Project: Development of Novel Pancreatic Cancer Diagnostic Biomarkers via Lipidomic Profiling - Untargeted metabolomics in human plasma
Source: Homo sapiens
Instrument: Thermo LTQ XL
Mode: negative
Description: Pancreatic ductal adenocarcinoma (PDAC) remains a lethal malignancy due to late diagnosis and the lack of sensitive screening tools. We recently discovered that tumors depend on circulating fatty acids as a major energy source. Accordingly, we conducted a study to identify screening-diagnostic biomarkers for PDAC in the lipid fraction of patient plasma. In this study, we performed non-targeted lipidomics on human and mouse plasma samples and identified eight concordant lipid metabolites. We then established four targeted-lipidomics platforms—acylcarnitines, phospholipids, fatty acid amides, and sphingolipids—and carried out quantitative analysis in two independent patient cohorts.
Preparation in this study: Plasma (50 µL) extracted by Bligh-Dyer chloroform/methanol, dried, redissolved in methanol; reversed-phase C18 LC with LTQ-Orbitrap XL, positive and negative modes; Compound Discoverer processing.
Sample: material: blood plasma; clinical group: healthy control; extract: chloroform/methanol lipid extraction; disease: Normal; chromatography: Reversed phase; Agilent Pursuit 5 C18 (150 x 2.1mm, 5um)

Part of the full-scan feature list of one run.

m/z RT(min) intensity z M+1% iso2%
478.3 4.31 7.7e4 - - -
634.3 4.31 6.4e4 - - -
301.2 4.34 2.0e5 - - -
271.2 4.36 4.7e5 1 17 -
334.3 4.39 5.0e4 - - -
277.2 4.40 8.1e4 - - -
103.0 4.41 1.1e5 - - -
130.0 4.41 3.8e4 - - -
524.3 4.42 1.3e5 - - -
436.3 4.42 7.5e4 - - -
175.0 4.42 4.8e4 - - -
465.3 4.44 9.1e4 - - -
173.1 4.44 8.5e4 - - -
187.1 4.44 4.4e4 - - -
145.1 4.45 3.6e4 - - -
157.0 4.45 3.4e4 - - -
554.3 4.47 9.9e4 - - -
360.3 4.47 6.2e4 - - -
297.2 4.47 5.0e4 - - -
316.9 4.49 8.1e4 - - -
238.9 4.49 4.8e4 - - -
526.3 4.52 7.3e4 - - -
735.6 4.53 6.8e4 - - -
365.2 4.54 9.4e4 - - -
463.2 4.54 4.2e4 - - -
327.2 4.55 2.0e6 1 24 -
363.2 4.55 2.8e5 - - -
395.2 4.55 2.2e5 1 25 -
283.2 4.55 1.2e5 - - -
479.4 4.56 1.1e5 - - -
659.5 4.57 1.3e5 1 46 -
669.6 4.57 6.3e4 - - -
303.2 4.61 3.3e5 1 22 -
181.0 4.63 2.1e5 - - -
249.0 4.63 1.9e5 - - -
316.9 4.63 7.6e4 - - -
349.3 4.64 6.8e5 1 18 -
351.3 4.64 2.1e5 - - -
493.4 4.64 7.4e4 - - -
359.3 4.65 3.9e5 - - -
341.3 4.66 1.2e5 - - -
396.2 4.66 7.9e4 - - -
279.2 4.67 1.3e6 1 19 -
299.3 4.67 2.2e5 - - -
341.3 4.67 1.8e5 - - -
325.2 4.67 1.5e5 - - -
313.3 4.67 1.4e5 - - -
363.2 4.68 2.2e5 - - -
568.4 4.69 1.3e6 1 28 5
329.2 4.69 2.4e5 - - -
480.3 4.69 2.2e5 - - -
744.4 4.72 1.1e5 - - -
636.3 4.72 7.0e4 - - -
558.3 4.72 5.9e4 - - -
159.1 4.75 4.7e4 - - -
493.4 4.76 4.7e4 - - -
169.0 4.76 3.2e4 - - -
465.3 4.77 3.5e5 1 28 -
173.1 4.77 1.1e5 - - -
201.1 4.77 4.3e4 - - -
213.0 4.77 4.3e4 - - -
157.0 4.77 4.0e4 - - -
187.1 4.78 5.9e4 - - -
145.1 4.78 4.7e4 - - -
103.0 4.79 1.0e5 - - -
130.0 4.82 3.7e4 - - -
299.3 4.86 1.6e5 - - -
238.9 4.86 5.9e4 - - -
580.3 4.88 6.2e4 - - -
574.4 4.90 5.8e4 - - -
297.2 4.91 8.1e4 - - -
113.0 4.92 1.6e6 - - -
255.2 4.92 7.2e5 1 16 -
249.0 4.92 4.3e5 - - -
181.0 4.92 3.9e5 - - -
316.9 4.92 2.1e5 - - -
341.3 4.92 2.0e5 - - -
355.3 4.92 2.0e5 - - -
301.2 4.92 1.8e5 - - -
369.3 4.92 1.4e5 - - -
441.2 4.92 1.1e5 - - -
313.3 4.92 9.7e4 - - -
521.4 4.92 6.2e4 - - -
353.3 4.92 6.0e4 - - -
331.3 4.99 1.3e5 - - -
281.2 5.00 1.9e6 1 19 -
327.3 5.00 3.1e5 - - -
317.2 5.00 1.2e5 - - -
563.5 5.00 9.3e4 - - -
383.4 5.00 7.5e4 - - -
139.0 5.00 7.3e4 - - -
349.2 5.00 6.4e4 - - -
297.2 5.01 1.2e5 - - -
344.3 5.02 9.4e4 - - -
397.4 5.02 8.1e4 - - -
393.3 5.04 2.2e5 - - -
334.3 5.04 1.5e5 - - -
395.3 5.04 6.8e4 - - -
337.3 5.07 8.6e4 - - -
229.2 5.07 4.7e4 - - -
173.1 5.08 1.3e5 - - -
187.1 5.08 6.3e4 - - -
201.1 5.08 5.1e4 - - -
145.1 5.08 4.9e4 - - -
103.0 5.13 1.4e5 - - -
238.9 5.13 7.1e4 - - -
130.0 5.13 5.3e4 - - -
377.3 5.14 6.1e5 1 23 -
387.3 5.14 3.4e5 1 23 -
379.3 5.14 2.0e5 - - -
404.3 5.14 1.3e5 - - -
564.3 5.15 7.1e5 1 34 -
346.2 5.16 6.9e5 1 18 -
341.3 5.23 3.2e4 - - -
465.3 5.23 2.6e4 - - -
409.3 5.24 7.9e4 - - -
229.2 5.24 3.5e4 - - -
250.1 5.24 3.0e4 - - -
243.2 5.24 2.9e4 - - -
411.4 5.25 3.2e4 - - -
658.5 5.32 5.9e4 - - -
215.2 5.33 2.8e4 - - -
157.0 5.34 3.6e4 - - -
145.1 5.36 4.4e4 - - -
201.1 5.36 4.3e4 - - -
159.1 5.36 4.1e4 - - -
131.1 5.36 3.1e4 - - -
257.2 5.37 2.7e4 - - -
491.3 5.40 5.3e4 - - -
105.0 5.42 3.0e4 - - -
283.3 5.47 3.8e5 1 22 -
329.3 5.47 7.9e4 - - -
319.2 5.47 5.8e4 - - -
355.3 5.49 6.1e4 - - -
383.4 5.49 6.0e4 - - -
367.2 5.49 4.1e4 - - -
341.3 5.49 3.1e4 - - -
372.3 5.50 1.2e5 - - -
139.0 5.50 6.8e4 - - -
370.3 5.50 4.7e4 - - -
309.3 5.53 4.8e4 - - -
353.3 5.53 4.6e4 - - -
130.0 5.56 3.8e4 - - -
157.0 5.57 3.7e4 - - -
339.3 5.57 2.8e4 - - -
173.1 5.58 1.4e5 - - -
187.1 5.58 7.8e4 - - -
145.1 5.58 4.9e4 - - -
159.1 5.58 4.5e4 - - -
201.1 5.59 6.3e4 - - -
229.2 5.61 5.5e4 - - -
293.2 5.61 5.0e4 - - -
257.2 5.61 4.7e4 - - -
243.2 5.61 4.6e4 - - -
215.2 5.61 4.0e4 - - -
271.2 5.61 3.7e4 - - -
299.3 5.61 3.5e4 - - -
341.3 5.61 3.5e4 - - -
285.2 5.61 3.4e4 - - -
327.3 5.61 3.0e4 - - -
411.4 5.63 5.0e4 - - -
369.3 5.64 8.5e4 - - -
397.4 5.64 5.6e4 - - -
885.5 5.67 1.0e5 1 49 -
213.0 5.68 4.7e4 - - -
169.0 5.68 4.1e4 - - -
686.5 5.87 3.0e4 - - -
299.3 5.94 2.0e4 - - -
130.0 5.97 4.9e4 - - -
131.1 5.97 2.5e4 - - -
285.2 5.97 2.0e4 - - -
249.0 6.11 1.8e5 - - -
316.9 6.11 8.4e4 - - -
238.9 6.11 4.0e4 - - -
384.9 6.11 2.7e4 - - -
306.9 6.11 2.4e4 - - -
170.9 6.11 2.3e4 - - -
729.6 6.12 3.9e4 - - -
719.5 6.22 8.9e4 1 45 -
643.6 6.26 2.8e4 - - -
653.6 6.28 5.2e4 1 46 -
745.5 6.35 1.5e5 1 48 -
91.0 6.35 2.3e4 - - -
813.5 6.35 1.7e4 - - -
131.1 6.39 2.0e4 - - -
243.2 6.45 1.6e4 - - -
257.2 6.45 1.3e4 - - -
157.0 6.46 3.2e4 - - -
105.0 6.46 2.1e4 - - -
384.9 6.46 2.0e4 - - -
170.9 6.46 1.9e4 - - -
306.9 6.46 1.9e4 - - -
733.5 6.57 3.9e4 - - -
257.2 6.61 1.2e4 - - -
744.6 6.67 1.5e4 - - -
824.5 6.73 8.0e4 1 51 -
138.0 6.73 2.5e4 - - -
111.0 6.73 1.7e4 - - -
155.0 6.74 3.6e4 - - -
800.5 6.84 1.1e4 - - -
